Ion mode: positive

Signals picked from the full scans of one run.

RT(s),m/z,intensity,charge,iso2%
248,692.429,2.7e4,-,-
248,576.032,2.7e4,-,-
248,584.193,2.5e4,-,-
248,701.234,2.4e4,1,-
248,859.032,2.3e4,1,73
248,693.023,2.2e4,-,-
248,700.442,1.8e4,-,-
248,576.689,1.8e4,3,-
248,579.368,1.7e4,-,-
248,687.829,1.7e4,-,-
248,583.199,1.5e4,2,-
248,582.688,1.4e4,-,-
248,696.633,1.4e4,-,-
248,569.352,1.3e4,3,-
248,701.434,1.1e4,-,-
248,575.861,1.1e4,-,-
248,693.423,1.1e4,-,-
248,872.765,1.1e4,-,-
248,581.352,1.0e4,3,-
248,590.025,1.0e4,-,-
248,767.470,9.6e3,-,-
248,576.538,9.3e3,-,-
248,584.688,8.1e3,-,-
248,567.679,7.9e3,-,-
248,583.019,6.8e3,-,-
248,882.537,2.6e4,2,-
248,871.284,2.5e4,2,-
248,870.041,2.4e4,2,-
248,881.047,2.3e4,1,74
248,590.870,2.3e4,-,-
248,701.827,2.2e4,-,-
248,882.293,1.9e4,2,-
248,591.533,1.9e4,-,-
248,584.025,1.7e4,3,-
248,696.433,1.6e4,-,-
248,588.688,1.5e4,-,-
248,590.546,1.3e4,-,-
248,584.529,1.3e4,-,-
248,590.189,1.3e4,-,-
248,577.682,1.2e4,-,-
248,585.189,1.2e4,-,-
248,591.187,1.1e4,-,-
248,883.771,1.1e4,-,-
248,597.365,1.1e4,2,-
248,710.237,1.1e4,-,-
248,592.186,9.4e3,2,-
248,592.043,8.0e3,-,-
248,577.534,7.3e3,-,-
248,583.540,2.8e4,-,-
248,718.842,2.5e4,1,-
248,710.040,2.3e4,-,-
248,598.046,2.3e4,2,-
248,595.543,2.1e4,-,-
248,591.364,1.9e4,3,-
248,709.247,1.8e4,-,-
248,596.192,1.6e4,-,-
248,710.434,1.3e4,-,-
248,604.697,1.3e4,-,-
248,597.691,1.1e4,-,-
248,719.044,1.0e4,-,-
248,582.183,9.6e3,-,-
248,723.443,7.0e3,-,-
248,893.546,2.8e4,2,-
248,605.552,2.5e4,1,-
248,602.371,2.3e4,3,-
248,726.056,2.3e4,-,-
248,893.297,2.1e4,2,-
248,892.052,2.1e4,1,81
248,606.206,2.1e4,-,-
248,598.694,2.0e4,3,-
248,598.869,2.0e4,3,-
248,903.059,1.8e4,1,88
248,601.381,1.7e4,-,-
248,718.053,1.6e4,-,-
248,719.240,1.5e4,-,-
248,605.207,1.4e4,-,-
248,597.196,1.3e4,3,-
248,705.240,1.2e4,-,-
248,727.847,1.2e4,-,-
248,612.202,1.2e4,-,-
248,714.043,1.2e4,-,-
248,589.694,1.1e4,-,-
248,722.846,1.0e4,-,-
248,714.444,1.0e4,-,-
248,603.694,9.6e3,-,-
248,894.784,9.3e3,-,-
248,811.495,8.9e3,-,-
248,221.138,7.3e3,-,-
249,904.551,2.8e4,2,-
249,727.048,2.5e4,-,-
249,728.240,2.2e4,-,-
249,727.650,2.1e4,-,-
249,605.380,2.0e4,3,-
249,914.064,1.7e4,1,-
249,726.856,1.6e4,-,-
249,735.663,1.4e4,-,-
249,606.372,1.3e4,-,-
249,714.244,1.1e4,-,-
249,603.047,9.9e3,-,-
249,906.039,8.4e3,-,-
